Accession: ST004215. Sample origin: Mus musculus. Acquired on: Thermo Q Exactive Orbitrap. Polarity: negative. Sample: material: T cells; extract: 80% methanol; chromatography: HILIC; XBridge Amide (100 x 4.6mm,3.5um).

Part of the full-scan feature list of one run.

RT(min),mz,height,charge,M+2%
3.12,129.931,1.4e5,-,-
3.12,195.077,1.4e5,-,-
3.12,281.151,1.1e5,-,-
3.12,89.113,1.1e5,-,-
3.12,88.936,1.1e5,-,-
3.12,199.805,9.0e4,-,-
3.12,162.056,7.7e4,-,-
3.12,193.087,7.4e4,-,-
3.12,240.059,7.3e4,-,-
3.12,301.217,6.3e4,-,-
3.12,209.093,3.8e4,-,-
3.12,243.081,3.8e4,-,-
3.12,154.015,3.6e4,-,-
3.15,337.236,2.8e5,-,-
3.15,370.279,2.5e5,-,-
3.15,298.239,2.4e5,-,-
3.15,301.238,2.2e5,-,-
3.15,299.202,1.8e5,-,-
3.15,269.131,1.8e5,-,-
3.15,130.082,1.7e5,-,-
3.15,333.207,1.7e5,-,-
3.15,210.088,1.7e5,-,-
3.15,351.221,1.6e5,-,-
3.15,163.076,1.4e5,-,-
3.15,195.811,1.3e5,-,-
3.15,271.228,1.2e5,-,-
3.15,255.124,1.2e5,-,-
3.15,191.108,1.1e5,-,-
3.15,313.239,9.9e4,-,-
3.15,166.051,8.9e4,-,-
3.15,196.073,6.6e4,-,-
3.15,248.080,6.5e4,-,-
3.15,260.112,4.8e4,-,-
3.15,62.021,3.1e4,-,-
3.17,118.904,4.0e5,-,-
3.17,488.237,3.9e5,1,-
3.17,162.894,3.3e5,-,-
3.17,248.960,2.7e5,-,-
3.17,120.901,1.9e5,-,-
3.17,226.979,1.7e5,-,-
